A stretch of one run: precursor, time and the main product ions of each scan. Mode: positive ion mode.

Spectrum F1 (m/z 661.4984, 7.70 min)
strong (>30%): 661.5051
medium (5-30%): 193.1032 225.0589 235.0779 237.0942 249.0970 253.0946 310.1816 315.1489 349.2291 352.3867 405.2565 495.2657 551.3299 601.4352 658.5055 659.4759 659.5270

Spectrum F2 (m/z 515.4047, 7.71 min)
strong (>30%): 483.3776 515.4045
medium (5-30%): 481.3616 484.3806 513.3894
weak (<5%): 81.0371 95.0555 97.0733 109.0725 256.2498 283.2509 482.3707 485.3849 501.3933 512.5065 513.4999

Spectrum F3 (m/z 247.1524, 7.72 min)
strong (>30%): 124.0615
medium (5-30%): 83.0289 107.0350 125.0628 148.0650 165.0919
weak (<5%): 149.0661

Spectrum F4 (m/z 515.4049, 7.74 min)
strong (>30%): 483.3773 515.4045
medium (5-30%): 484.3799
weak (<5%): 256.2496 283.2507 481.3613 482.3654 485.3835 512.5070 513.3870 513.5027

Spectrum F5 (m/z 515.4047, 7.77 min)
strong (>30%): 483.3776 515.4045
medium (5-30%): 484.3811
weak (<5%): 256.2504 283.2498 485.3822 501.3873

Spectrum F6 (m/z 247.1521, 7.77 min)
strong (>30%): 124.0611
medium (5-30%): 107.0324 125.0644 148.0646 165.0921
weak (<5%): 83.0278 189.0932

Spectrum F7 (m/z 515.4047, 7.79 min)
strong (>30%): 483.3779 515.4043
medium (5-30%): 484.3809
weak (<5%): 256.2493 283.2529 485.3850 501.3871

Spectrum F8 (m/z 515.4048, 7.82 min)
strong (>30%): 483.3775 515.4041
medium (5-30%): 484.3806
weak (<5%): 256.2495 283.2533 485.3855 501.3883

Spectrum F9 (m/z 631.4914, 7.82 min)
strong (>30%): 629.3742 631.4899
medium (5-30%): 319.2140 375.2413 474.3085 530.3750
weak (<5%): 223.0457 313.2646 314.2686 320.2173 351.2798 377.2632 418.2495 475.3134 531.3802 586.4333 628.4837 629.5069

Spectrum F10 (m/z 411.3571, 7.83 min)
strong (>30%): 411.3556
medium (5-30%): 93.0404 95.0558 107.0570 119.0607 131.0604 135.0918 143.0627 145.0770 149.1096 157.0784 159.0924 161.0718 173.1108 175.0935 253.1786 368.3816 393.3475

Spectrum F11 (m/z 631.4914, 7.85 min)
strong (>30%): 629.3737 631.4915
medium (5-30%): 319.2140 320.2173 375.2474 474.3112 530.3730 531.3774 586.4379 629.5124
weak (<5%): 313.2631 321.2276 475.3131 587.4368 628.4909 628.5313 629.4658 629.5782

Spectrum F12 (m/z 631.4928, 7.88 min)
strong (>30%): 474.3084 530.3743 586.4365 631.4893
medium (5-30%): 319.2144 320.2181 375.2415 418.2467 475.3160 531.3773 587.4421 629.4624 629.5078 629.5472
weak (<5%): 376.2491 419.2462 588.4429 629.3648

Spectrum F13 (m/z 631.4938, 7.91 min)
strong (>30%): 474.3091 530.3748 586.4379 631.4911
medium (5-30%): 223.0496 319.2153 320.2157 375.2397 418.2465 475.3105 531.3760 587.4409 588.4401 628.5286 629.3666 629.5142
weak (<5%): 299.0541 362.1879

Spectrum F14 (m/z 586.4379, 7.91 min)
strong (>30%): 418.2442 474.3100 475.3116 530.3747
medium (5-30%): 362.1828 363.1876 419.2485 531.3794 586.4385
weak (<5%): 111.0897 282.1504 476.3200 515.4073 532.3824 583.2614 583.5021 584.4683 584.5319

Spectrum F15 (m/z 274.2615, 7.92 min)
strong (>30%): 274.2615
medium (5-30%): 88.0448 106.0588 254.2344 256.2482
weak (<5%): 100.0469 230.1232

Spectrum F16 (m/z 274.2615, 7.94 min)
strong (>30%): 274.2611
medium (5-30%): 88.0458 254.2317 256.2473 272.2455
weak (<5%): 102.0643

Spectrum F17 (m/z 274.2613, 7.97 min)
strong (>30%): 274.2603
medium (5-30%): 88.0461 100.0480 230.1215 254.2355 256.2482 257.2554
weak (<5%): 106.0590 230.2355

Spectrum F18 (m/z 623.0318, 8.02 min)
strong (>30%): 477.9858 540.0048 558.0157 623.0323
medium (5-30%): 289.9318 331.9443 351.9524 393.9633 413.9708 415.9631 455.9834 475.9892 478.9899 541.0088 621.4940
weak (<5%): 125.9668 298.2096 620.5815

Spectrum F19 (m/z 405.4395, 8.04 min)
strong (>30%): 69.0370 83.0544 97.0724 111.0898
medium (5-30%): 71.0518 81.0398 85.0704 95.0559 109.0727 112.0948 125.1062 237.0951 402.4130 403.4108

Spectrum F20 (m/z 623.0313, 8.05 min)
strong (>30%): 477.9868 540.0041 623.0317
medium (5-30%): 289.9329 331.9443 351.9519 353.9463 393.9645 413.9688 415.9677 455.9814 457.9773 475.9896 541.0070 558.0158
weak (<5%): 290.9179 311.9356 559.0170

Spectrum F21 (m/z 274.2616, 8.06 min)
strong (>30%): 256.2502 274.2615
medium (5-30%): 88.0469 105.0412 106.0610 254.2350
weak (<5%): 230.2377

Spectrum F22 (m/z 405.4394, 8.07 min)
strong (>30%): 83.0549 97.0726 111.0892
medium (5-30%): 69.0368 71.0527 84.0589 85.0695 95.0569 98.0757 109.0729 112.0930 125.1069 403.4048
weak (<5%): 70.0420 123.0937 137.1124 402.4080 403.3127

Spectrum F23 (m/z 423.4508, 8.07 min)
strong (>30%): 83.0546 97.0722 111.0894
medium (5-30%): 69.0368 71.0520 81.0390 85.0692 95.0569 109.0727 112.0933 137.1072 237.0969 340.3466 375.2022 421.2074 421.2505 421.4271 423.4521

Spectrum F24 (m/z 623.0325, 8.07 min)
strong (>30%): 477.9856 540.0033 623.0313
medium (5-30%): 289.9314 299.1862 331.9445 351.9504 393.9627 413.9718 415.9671 455.9819 457.9816 475.9889 541.0065 558.0135 559.0135
weak (<5%): 329.9519 333.9394

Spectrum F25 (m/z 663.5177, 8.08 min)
strong (>30%): 437.3210 663.5162
medium (5-30%): 352.3815 438.3201 465.3498 475.3708 476.3727 495.2588 660.5143 661.4951 661.5742
weak (<5%): 211.1131 253.0921 353.3963 439.3234 615.4971 660.5966 661.3928

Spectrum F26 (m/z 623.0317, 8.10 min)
strong (>30%): 477.9864 540.0041 623.0308
medium (5-30%): 289.9308 291.9268 331.9444 351.9525 353.9471 393.9654 413.9731 415.9664 455.9821 475.9864 541.0043 558.0137
weak (<5%): 333.9404 395.9648 457.9744

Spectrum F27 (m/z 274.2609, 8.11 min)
strong (>30%): 274.2611
medium (5-30%): 88.0449 100.0464 106.0596 254.2356 256.2507
weak (<5%): 212.2213 230.1270 257.2544

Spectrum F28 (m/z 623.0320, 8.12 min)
strong (>30%): 477.9845 540.0041 623.0327
medium (5-30%): 289.9315 331.9457 351.9492 393.9638 413.9723 415.9665 455.9825 457.9799 475.9909 478.9838 541.0060 558.0131
weak (<5%): 287.9331 290.9148 291.9269

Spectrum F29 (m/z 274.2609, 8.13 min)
strong (>30%): 274.2607
medium (5-30%): 88.0460 102.0640 106.0575 212.2213 230.2325 254.2346 256.2487
weak (<5%): 71.0525 272.2537

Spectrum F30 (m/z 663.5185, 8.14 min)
strong (>30%): 437.3220 663.5172
medium (5-30%): 282.2673 340.1879 352.3862 438.3203 465.3455 475.3683 660.5215 661.4780 661.5385
weak (<5%): 211.1109 249.1680 312.1927 325.1686 351.2471 551.3397 650.5687

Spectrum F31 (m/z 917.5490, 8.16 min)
strong (>30%): 534.2234 589.2437 620.2626 917.5475
medium (5-30%): 474.2006 506.2302 529.2187 533.2177 535.2303 562.2545 590.2478 593.2775 607.2535 621.2668 649.2685 899.5352 900.5403 901.5448

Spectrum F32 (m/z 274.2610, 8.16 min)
strong (>30%): 274.2619
medium (5-30%): 100.0457 106.0580 230.2324 254.2340 256.2485
weak (<5%): 255.2421

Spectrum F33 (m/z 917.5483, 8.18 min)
strong (>30%): 534.2236 589.2450 620.2658 917.5469
medium (5-30%): 474.2013 506.2249 529.2217 533.2187 535.2282 562.2581 590.2477 591.2582 621.2654 675.2824 676.2794 899.5357 900.5396 901.5475

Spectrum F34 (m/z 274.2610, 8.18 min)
strong (>30%): 274.2608
medium (5-30%): 70.0315 88.0455 106.0608 254.2366 256.2507 257.2549
weak (<5%): 212.2277 272.2466

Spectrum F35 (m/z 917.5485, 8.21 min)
strong (>30%): 534.2260 589.2437 590.2444 620.2628 917.5465
medium (5-30%): 474.1988 529.2212 591.2570 593.2758 621.2642 622.2739 649.2626 675.2813 676.2880 677.2981 899.5459 900.5335 901.5439

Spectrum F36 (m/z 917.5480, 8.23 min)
strong (>30%): 534.2249 589.2425 590.2474 620.2629 917.5474
medium (5-30%): 474.2037 506.2289 529.2227 530.2217 533.2191 535.2249 591.2546 607.2567 621.2662 675.2920 676.2903 899.5430 900.5426

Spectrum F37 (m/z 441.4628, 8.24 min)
strong (>30%): 69.0374 83.0542 97.0717 111.0905
medium (5-30%): 71.0536 84.0584 85.0700 95.0570 112.0923 123.0168 125.1070 153.1423 177.0644 267.1057 381.1829 438.4992 439.2061 439.3905

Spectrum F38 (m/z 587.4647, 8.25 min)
strong (>30%): 331.2150 587.4635
medium (5-30%): 181.0632 283.2517 332.2137 487.4055 558.0050 584.5361 584.5820 585.4529
weak (<5%): 123.0145 245.1393 584.5018

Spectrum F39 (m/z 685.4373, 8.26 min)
strong (>30%): 685.4370

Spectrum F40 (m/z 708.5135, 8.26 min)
strong (>30%): 495.2639 551.3273 552.3309 607.3903 608.3940 663.4545 664.4595
medium (5-30%): 439.1971 496.2652 553.3385 609.4029 665.4591
weak (<5%): 440.1993 497.2704 705.4973 705.5861 706.5443 708.5096

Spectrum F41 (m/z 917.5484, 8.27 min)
strong (>30%): 529.2191 589.2437 590.2512 675.2840 917.5485
medium (5-30%): 487.2055 519.2461 534.2245 561.2509 562.2515 591.2489 592.2599 607.2649 620.2667 635.2864 674.2712 676.2843 677.2968

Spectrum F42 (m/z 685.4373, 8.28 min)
strong (>30%): 685.4374

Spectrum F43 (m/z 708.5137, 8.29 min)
strong (>30%): 495.2632 496.2660 551.3265 552.3307 607.3912 608.3943 663.4550 664.4594
medium (5-30%): 439.1983 553.3339 609.3986 665.4602
weak (<5%): 383.1323 440.2046 497.2701 610.4088 666.4614 708.5160

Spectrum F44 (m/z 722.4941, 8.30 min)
strong (>30%): 685.4372 686.4407
medium (5-30%): 495.2634 496.2668 551.3278 552.3307 607.3904 608.3948 663.4539
weak (<5%): 439.1990 553.3342 609.3991 664.4566 687.4429 703.4446

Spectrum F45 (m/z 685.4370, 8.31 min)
strong (>30%): 685.4366

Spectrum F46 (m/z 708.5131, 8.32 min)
strong (>30%): 495.2631 551.3273 552.3306 607.3905 608.3946 663.4550 664.4584
medium (5-30%): 439.1989 496.2671 497.2706 553.3348 609.3951 665.4623
weak (<5%): 383.1358 440.2011 610.3994 666.4614 708.5159

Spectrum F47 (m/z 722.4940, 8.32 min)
strong (>30%): 685.4368 686.4401
medium (5-30%): 495.2626 496.2673 551.3270 552.3311 607.3906 608.3934 663.4548 664.4572
weak (<5%): 439.1975 497.2708 553.3336 609.3989 665.4600 687.4439 703.4448

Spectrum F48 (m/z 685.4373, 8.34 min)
strong (>30%): 685.4369

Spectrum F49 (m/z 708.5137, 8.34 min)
strong (>30%): 495.2631 496.2671 551.3267 552.3310 607.3904 608.3935 663.4539 664.4572
medium (5-30%): 439.1988 440.2017 553.3337 609.3972 665.4618
weak (<5%): 383.1345 497.2680 610.4017 666.4623 708.5157

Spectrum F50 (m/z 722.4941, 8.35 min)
strong (>30%): 685.4368 686.4406
medium (5-30%): 495.2633 496.2671 551.3267 552.3297 607.3907 608.3942 663.4542 664.4578
weak (<5%): 439.1989 440.2029 497.2706 553.3339 609.3953 665.4618 687.4454 703.4458

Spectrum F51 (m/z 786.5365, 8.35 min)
strong (>30%): 124.0612 551.3271 607.3901
medium (5-30%): 125.0626 495.2631 496.2668 552.3317 608.3942 663.4532 664.4594
weak (<5%): 122.0703 123.0663 439.1978 440.1983 497.2725 553.3328 609.3993 665.4589

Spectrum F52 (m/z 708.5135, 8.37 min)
strong (>30%): 495.2627 551.3263 552.3301 607.3900 608.3934 663.4534 664.4579
medium (5-30%): 439.1991 496.2660 497.2690 553.3323 609.3973 665.4622
weak (<5%): 383.1338 440.2042 441.2061 554.3386 708.5148

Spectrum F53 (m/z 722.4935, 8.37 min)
strong (>30%): 685.4368 686.4403
medium (5-30%): 495.2627 496.2666 551.3267 552.3304 607.3904 608.3942 663.4547 664.4573
weak (<5%): 439.1977 440.2016 497.2672 553.3331 609.3965 665.4616 687.4432 703.4473

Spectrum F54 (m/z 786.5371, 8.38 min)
strong (>30%): 124.0613 551.3260 607.3898
medium (5-30%): 125.0613 495.2629 496.2659 552.3312 608.3942 663.4552 664.4580
weak (<5%): 122.0713 123.0662 439.2006 440.1996 497.2709 553.3351 609.3933 665.4537

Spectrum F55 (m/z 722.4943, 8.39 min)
strong (>30%): 685.4374 686.4410
medium (5-30%): 495.2633 496.2658 551.3276 552.3309 607.3909 608.3942 663.4539 664.4586
weak (<5%): 439.1993 440.2024 497.2707 553.3334 609.3983 665.4606 687.4437 703.4456

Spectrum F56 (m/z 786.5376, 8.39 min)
strong (>30%): 124.0615 551.3266 607.3912
medium (5-30%): 125.0614 495.2633 496.2668 552.3307 608.3943 663.4544 664.4572
weak (<5%): 122.0703 123.0661 439.2016 497.2683 553.3310 609.3975 665.4594

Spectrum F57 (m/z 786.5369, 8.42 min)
strong (>30%): 124.0614 551.3267 607.3905
medium (5-30%): 125.0616 495.2636 496.2671 552.3301 608.3943 663.4547 664.4586
weak (<5%): 122.0706 123.0660 439.2005 497.2694 553.3372 609.3974 665.4645

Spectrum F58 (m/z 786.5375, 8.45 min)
strong (>30%): 124.0613 551.3272
medium (5-30%): 125.0622 495.2630 496.2676 552.3301 607.3896 608.3943 663.4536 664.4574
weak (<5%): 122.0713 123.0671 439.1974 440.2008 497.2686 553.3336 609.3975 665.4604

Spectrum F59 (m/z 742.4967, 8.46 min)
strong (>30%): 80.0182 83.0293 495.2635 551.3258 607.3957 685.4335 686.4377
medium (5-30%): 433.3046 496.2621 552.3243 608.3945 663.4549 664.4594 665.4710 687.4436
weak (<5%): 84.0339 439.1980 553.3340

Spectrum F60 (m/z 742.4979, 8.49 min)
strong (>30%): 80.0180 83.0292 495.2631 551.3304 607.3872 663.4553 685.4367 686.4399
medium (5-30%): 80.9174 81.0220 433.2998 439.1998 496.2653 552.3334 608.3940 609.4073 664.4550 740.0900

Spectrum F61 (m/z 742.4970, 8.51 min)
strong (>30%): 80.0178 83.0293 495.2642 551.3275 607.3893 663.4559 685.4357 686.4387
medium (5-30%): 439.1937 496.2687 552.3278 608.3941 617.4166 664.4622 687.4468 739.5964 740.0930
weak (<5%): 665.4486

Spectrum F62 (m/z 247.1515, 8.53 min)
strong (>30%): 124.0612 148.0644
medium (5-30%): 83.0297 107.0315 125.0645 165.0926

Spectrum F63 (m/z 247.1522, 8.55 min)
strong (>30%): 124.0613
medium (5-30%): 107.0330 148.0641 165.0918
weak (<5%): 83.0278 125.0624

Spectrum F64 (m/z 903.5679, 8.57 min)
strong (>30%): 575.2637 661.3002 662.3065 900.5419 901.5531 903.5626
medium (5-30%): 515.2428 516.2419 520.2443 547.2717 576.2665 589.2428 593.2706 606.2833 660.3000 886.5761 887.5742 899.5280

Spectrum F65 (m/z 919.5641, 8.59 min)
strong (>30%): 578.2879 919.5634
medium (5-30%): 503.2400 506.2633 518.2283 535.2329 549.2446 563.2632 579.2892 591.2568 592.2680 622.2766 623.2824 651.2789 677.2966 901.5490 902.5516 917.5945

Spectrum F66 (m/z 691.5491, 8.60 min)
strong (>30%): 465.3523 691.5526
medium (5-30%): 466.3502 475.3686 476.3735 688.4497 689.5528 689.5916
weak (<5%): 95.0550 109.0766 151.0372 237.0913 239.1454 308.2117 437.1913 688.5797 689.4131 689.6802

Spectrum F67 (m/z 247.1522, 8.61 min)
strong (>30%): 124.0620
medium (5-30%): 107.0321 125.0636 148.0642 165.0933
weak (<5%): 83.0301 189.0940

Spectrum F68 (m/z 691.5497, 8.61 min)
strong (>30%): 465.3519 691.5479
medium (5-30%): 466.3564 475.3704 476.3720 688.4512 689.5557
weak (<5%): 239.1477 249.1691 308.2075 395.3647 676.6174 688.5949 689.4660

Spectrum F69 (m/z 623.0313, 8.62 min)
strong (>30%): 477.9848 540.0049 558.0149 623.0323
medium (5-30%): 125.9655 331.9442 391.9672 393.9644 413.9682 415.9707 455.9836 457.9770 475.9912 541.0007 620.5797
weak (<5%): 290.9127 351.9535 395.9586

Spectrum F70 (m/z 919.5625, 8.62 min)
strong (>30%): 578.2851 591.2614 919.5619
medium (5-30%): 477.2624 491.2399 506.2582 518.2341 519.2745 536.2397 559.2293 563.2647 579.2930 592.2606 622.2783 677.2976 901.5596 902.5534 903.5566

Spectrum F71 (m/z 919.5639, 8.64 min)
strong (>30%): 591.2596 919.5623
medium (5-30%): 477.2588 506.2631 518.2303 535.2482 536.2382 563.2637 564.2722 578.2881 579.2930 592.2647 604.2686 622.2784 677.3022 901.5505 902.5599 903.5585

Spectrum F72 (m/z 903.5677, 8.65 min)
strong (>30%): 520.2444 575.2655 606.2823 661.3033 903.5667
medium (5-30%): 460.2214 492.2480 515.2446 519.2357 521.2457 548.2774 576.2692 593.2715 607.2895 662.3088 885.5538 886.5626 887.5709

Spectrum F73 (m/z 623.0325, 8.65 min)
strong (>30%): 477.9874 540.0041 558.0130 623.0328
medium (5-30%): 289.9293 329.9480 331.9383 351.9516 393.9640 395.9610 413.9697 415.9696 416.9561 455.9854 457.9824 475.9893 541.0058 620.5747

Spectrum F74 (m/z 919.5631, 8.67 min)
strong (>30%): 578.2878 591.2591 622.2786 919.5626
medium (5-30%): 477.2607 503.2449 518.2228 536.2360 559.2384 563.2593 579.2863 592.2649 604.2669 623.2828 677.3000 901.5515 902.5564 917.5715

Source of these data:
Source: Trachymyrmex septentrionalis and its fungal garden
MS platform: impact HD
Study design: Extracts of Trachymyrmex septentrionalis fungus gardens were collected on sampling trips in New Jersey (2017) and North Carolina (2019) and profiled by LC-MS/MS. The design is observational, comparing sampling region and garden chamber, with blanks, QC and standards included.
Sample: extract: dichloromethane:methanol 2:1; latitude and longitude as deposited: 34.61 N, 78.62 W; material: fungus garden
Project: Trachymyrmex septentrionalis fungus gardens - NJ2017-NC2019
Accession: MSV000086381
